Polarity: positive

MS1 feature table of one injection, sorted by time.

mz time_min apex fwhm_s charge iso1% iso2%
715.683 16.00 1.5e1 5 - - -
147.942 16.00 1.4e1 6 - - -
465.318 16.00 1.3e1 5 - - -
646.624 16.01 4.9e1 8 - - -
524.531 16.01 4.8e1 4 - - -
595.611 16.01 3.7e1 7 - - -
603.569 16.01 3.6e1 17 - - -
567.572 16.01 3.5e1 8 - - -
626.577 16.01 2.6e1 7 - - -
533.483 16.01 2.1e1 5 - - -
243.890 16.02 4.2e1 8 - - -
660.657 16.02 4.1e1 5 - - -
510.506 16.02 4.0e1 11 - - -
663.663 16.02 3.1e1 12 - - -
612.649 16.02 3.0e1 19 - - -
668.628 16.02 3.0e1 7 - - -
617.437 16.02 2.7e1 4 - - -
556.588 16.02 2.4e1 9 - - -
718.730 16.02 2.4e1 5 - - -
453.799 16.02 1.7e1 3 - - -
633.448 16.02 1.6e1 5 - - -
543.584 16.02 1.2e1 3 - - -
614.575 16.03 3.9e1 14 - - -
113.018 16.03 2.7e1 16 - - -
357.264 16.03 2.6e1 11 - - -
186.991 16.03 2.6e1 4 - - -
497.489 16.03 1.7e1 3 - - -
716.224 16.03 9.3e0 6 - - -
648.650 16.03 5.4e1 14 - - -
184.991 16.03 4.8e1 10 - - -
686.662 16.03 3.9e1 3 1 58 -
692.702 16.03 3.0e1 3 - - -
555.571 16.03 2.3e1 3 - - -
599.418 16.03 2.1e1 5 - - -
514.543 16.03 1.8e1 6 - - -
245.889 16.03 1.8e1 4 - - -
542.581 16.03 1.7e1 7 - - -
495.480 16.03 1.4e1 4 - - -
228.205 16.03 1.4e1 8 - - -
636.651 16.04 5.0e1 3 - - -
526.543 16.04 4.1e1 5 - - -
508.496 16.04 3.8e1 7 - - -
675.649 16.04 3.3e1 15 - - -
523.499 16.04 2.7e1 5 - - -
569.590 16.04 2.5e1 6 - - -
583.603 16.04 2.3e1 3 - - -
142.993 16.04 2.0e1 12 - - -
705.723 16.04 1.8e1 6 - - -
617.587 16.05 3.3e1 3 - - -
601.562 16.05 2.6e1 10 - - -
523.513 16.05 2.3e1 3 - - -
371.289 16.05 1.9e1 5 - - -
486.512 16.05 1.2e1 6 - - -
610.628 16.06 5.0e1 9 - - -
588.552 16.06 4.4e1 9 - - -
651.661 16.06 2.7e1 9 - - -
473.358 16.06 1.4e1 4 - - -
557.488 16.06 1.3e1 3 - - -
630.602 16.07 4.6e1 10 - - -
546.510 16.07 3.1e1 8 - - -
103.960 16.07 2.5e1 18 - - -
407.346 16.07 2.0e1 4 - - -
581.591 16.08 4.3e1 7 - - -
628.583 16.08 3.9e1 12 - - -
510.514 16.08 3.5e1 6 - - -
700.678 16.08 3.5e1 6 - - -
357.271 16.08 2.7e1 14 - - -
698.653 16.08 2.4e1 5 - - -
542.563 16.08 2.3e1 8 - - -
384.361 16.08 2.2e1 11 - - -
590.577 16.08 5.2e1 12 - - -
656.619 16.08 3.7e1 4 - - -
647.634 16.08 3.0e1 8 - - -
561.521 16.08 2.6e1 9 - - -
598.639 16.08 2.4e1 7 - - -
223.994 16.08 2.2e1 17 - - -
597.618 16.08 2.1e1 8 - - -
484.501 16.08 1.9e1 7 - - -
533.374 16.08 1.3e1 8 - - -
327.251 16.08 1.2e1 3 - - -
623.623 16.09 3.4e1 8 - - -
640.589 16.09 2.3e1 3 - - -
399.319 16.09 2.0e1 6 - - -
680.719 16.09 2.0e1 3 - - -
429.335 16.09 1.6e1 6 - - -
762.653 16.09 1.4e1 2 - - -
165.995 16.09 1.3e1 4 - - -
538.548 16.10 4.9e1 4 - - -
674.660 16.10 4.4e1 27 - - -
588.560 16.10 3.9e1 8 - - -
645.616 16.10 3.5e1 27 - - -
103.960 16.10 2.6e1 8 - - -
660.641 16.11 3.6e1 5 - - -
553.563 16.11 3.2e1 10 - - -
704.710 16.11 3.0e1 5 - - -
600.560 16.11 3.0e1 9 - - -
718.718 16.11 2.4e1 5 - - -
545.475 16.11 1.7e1 11 - - -
478.449 16.11 1.6e1 3 - - -
616.578 16.12 4.9e1 3 - - -
647.617 16.12 3.8e1 4 - - -
413.282 16.12 2.4e1 6 - - -
732.754 16.12 1.7e1 6 - - -
424.367 16.12 1.2e1 5 - - -
530.463 16.12 1.1e1 4 - - -
149.027 16.12 1.1e1 4 - - -
522.507 16.13 4.7e1 19 - - -
728.722 16.13 1.9e1 10 - - -
664.685 16.14 4.3e1 4 - - -
512.520 16.14 3.9e1 4 - - -
661.645 16.14 3.4e1 7 - - -
141.000 16.14 3.1e1 4 - - -
544.495 16.14 2.6e1 9 - - -
339.355 16.14 2.4e1 16 - - -
562.540 16.14 5.1e1 31 - - -
548.516 16.14 4.2e1 9 - - -
602.566 16.14 3.7e1 3 - - -
560.531 16.14 3.5e1 5 - - -
534.504 16.14 3.3e1 9 - - -
520.489 16.14 2.9e1 9 - - -
698.666 16.14 2.6e1 5 - - -
657.604 16.14 2.5e1 4 - - -
521.489 16.14 2.1e1 6 - - -
518.467 16.14 1.9e1 4 - - -
136.029 16.14 1.9e1 4 - - -
170.102 16.14 1.4e1 7 - - -
505.447 16.14 1.2e1 3 - - -
499.512 16.14 1.1e1 3 - - -
540.556 16.15 4.5e1 5 - - -
574.533 16.15 3.7e1 8 - - -
563.546 16.15 3.4e1 8 - - -
587.531 16.15 3.3e1 8 - - -
549.526 16.15 2.7e1 5 - - -
245.886 16.15 2.4e1 6 - - -
702.704 16.15 2.4e1 3 - - -
533.489 16.15 2.3e1 10 - - -
494.481 16.15 2.1e1 5 - - -
703.580 16.15 1.9e1 3 - - -
495.477 16.15 1.8e1 4 - - -
665.457 16.15 1.8e1 4 - - -
642.599 16.16 3.3e1 12 - - -
526.547 16.16 3.0e1 5 - - -
716.710 16.16 3.0e1 4 - - -
112.090 16.16 2.1e1 20 - - -
129.989 16.16 1.0e1 6 - - -
565.555 16.17 4.3e1 7 - - -
581.585 16.17 4.1e1 5 - - -
145.961 16.17 2.5e1 4 - - -
186.983 16.17 2.2e1 7 - - -
509.491 16.17 1.7e1 8 - - -
557.485 16.17 1.3e1 6 - - -
638.652 16.18 4.9e1 15 - - -
607.609 16.18 4.7e1 10 - - -
583.615 16.18 2.7e1 3 - - -
573.515 16.18 2.6e1 7 - - -
555.578 16.18 2.5e1 7 - - -
598.635 16.18 2.2e1 5 - - -
399.322 16.18 2.2e1 3 - - -
284.300 16.18 1.4e1 5 - - -
703.706 16.18 1.3e1 5 - - -
604.591 16.19 5.4e1 3 - - -
621.614 16.19 4.2e1 4 - - -
678.690 16.19 4.2e1 9 - - -
563.535 16.19 2.9e1 6 - - -
575.543 16.19 2.9e1 16 - - -
651.676 16.19 2.5e1 9 - - -
665.442 16.19 1.8e1 6 - - -
511.495 16.19 1.8e1 7 - - -
384.356 16.19 1.4e1 5 - - -
149.031 16.19 1.1e1 3 - - -
650.655 16.19 4.9e1 5 - - -
688.675 16.19 4.0e1 16 - - -
630.609 16.19 3.8e1 7 - - -
337.340 16.19 3.0e1 4 - - -
313.246 16.19 2.6e1 11 - - -
710.657 16.19 2.1e1 5 - - -
527.539 16.19 1.9e1 4 - - -
478.444 16.19 1.0e1 4 - - -
619.596 16.20 4.3e1 5 - - -
534.511 16.20 4.1e1 7 - - -
700.668 16.20 2.9e1 4 - - -
243.891 16.20 2.8e1 9 - - -
494.469 16.20 2.2e1 11 - - -
407.330 16.20 2.1e1 6 - - -
541.548 16.20 2.0e1 7 - - -
261.140 16.20 1.4e1 6 - - -
437.387 16.20 1.2e1 6 - - -
184.993 16.21 5.3e1 13 - - -
664.672 16.21 4.7e1 11 - - -
657.615 16.21 3.0e1 5 - - -
629.579 16.21 2.4e1 4 - - -
506.467 16.21 2.1e1 4 - - -
273.170 16.21 1.7e1 4 - - -
541.557 16.21 1.5e1 6 - - -
644.614 16.22 4.4e1 6 - - -
652.682 16.22 4.1e1 10 - - -
584.516 16.22 3.3e1 4 - - -
661.657 16.22 3.1e1 3 - - -
706.716 16.22 2.8e1 4 - - -
561.527 16.22 2.3e1 5 - - -
